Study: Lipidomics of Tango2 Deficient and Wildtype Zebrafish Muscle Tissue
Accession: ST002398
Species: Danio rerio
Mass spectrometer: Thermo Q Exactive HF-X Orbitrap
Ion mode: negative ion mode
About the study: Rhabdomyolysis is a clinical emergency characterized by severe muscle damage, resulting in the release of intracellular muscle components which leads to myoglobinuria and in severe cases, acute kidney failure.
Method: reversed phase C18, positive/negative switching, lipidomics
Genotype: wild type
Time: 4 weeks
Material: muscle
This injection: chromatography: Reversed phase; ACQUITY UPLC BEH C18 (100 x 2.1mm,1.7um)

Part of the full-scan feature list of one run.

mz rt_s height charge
207.8368 65 2.4e6 -
205.8397 65 2.3e6 -
275.8248 68 1.1e7 -
201.8020 68 5.5e6 -
531.3011 69 4.5e8 1
237.0918 69 1.2e7 1
529.2855 69 1.1e7 1
589.2606 69 9.0e6 1
1085.5926 69 8.7e6 1
1063.6105 69 7.1e6 1
678.2984 69 5.5e6 -
534.3017 69 5.4e6 1
489.3270 69 3.2e6 1
218.9258 69 1.9e6 -
527.2706 69 1.7e6 -
531.0702 69 1.6e6 -
1180.6901 69 1.6e6 -
267.0742 70 2.1e7 1
599.2891 70 1.6e7 1
284.1382 70 5.9e6 2
684.3534 70 3.1e6 1
248.9608 70 2.6e6 -
667.2776 70 2.3e6 -
294.0853 70 2.0e6 -
531.5247 70 2.0e6 1
1101.5662 70 2.0e6 1
615.2629 72 3.3e6 1
373.1879 73 1.7e6 1
515.3060 74 2.3e7 1
354.1390 74 1.6e7 1
447.1353 74 2.2e6 -
513.2903 74 1.9e6 -
391.1986 74 1.6e6 -
356.1547 76 2.4e6 1
242.1766 76 1.9e6 1
431.2669 76 1.8e6 1
431.2296 76 1.6e6 1
459.2322 84 2.0e6 1
209.1548 87 2.7e6 1
284.1382 88 4.6e6 2
431.1849 101 3.1e6 1
510.0452 101 1.6e6 1
265.1485 108 1.6e7 1
297.1536 108 4.2e6 1
481.2032 110 1.7e6 1
478.2011 114 1.7e6 1
325.1850 122 2.0e7 1
311.1694 123 1.2e7 1
309.1749 123 3.1e6 1
562.3166 125 2.5e6 1
502.2950 126 2.1e6 1
353.2012 132 2.3e6 1
612.3323 137 4.7e6 1
552.3110 137 3.1e6 1
524.2794 146 3.9e6 1
293.1800 146 3.9e6 1
564.3322 153 3.2e6 1
504.3108 153 2.7e6 1
219.8456 159 1.8e6 -
339.2006 167 6.4e6 1
500.1201 177 2.2e6 1
476.1199 181 2.5e6 1
473.2837 185 5.7e7 1
634.1259 185 2.1e6 1
339.2912 189 1.7e6 1
566.3478 199 4.9e6 1
540.3321 202 1.1e7 1
480.3107 203 1.4e7 1
526.1359 203 4.8e6 1
681.2982 207 1.7e7 1
671.2695 207 1.1e7 1
513.3702 210 1.7e7 1
573.3918 210 1.5e7 1
506.3263 211 5.2e6 1
288.2933 211 3.2e6 1
452.2794 214 3.4e6 1
502.1359 219 3.5e6 1
484.3326 221 2.5e6 -
485.3390 222 3.5e7 1
478.2951 222 4.4e6 1
462.0601 226 2.2e6 1
494.3265 229 3.5e6 1
554.3481 229 2.6e6 1
478.1357 232 2.9e6 1
438.0598 242 4.0e6 1
436.2843 243 2.3e6 1
488.0757 258 8.8e6 1
327.2338 259 7.5e6 1
492.0693 259 3.0e6 1
619.2978 261 2.5e6 1
815.5169 269 1.9e6 1
464.0755 279 2.0e6 1
508.3419 284 4.7e6 1
568.3635 284 4.2e6 1
791.5163 285 3.3e6 1
454.1357 285 2.5e6 1
480.1513 292 3.1e6 1
635.2926 295 5.1e6 1
480.3107 296 1.0e7 1
440.0754 296 3.1e6 1
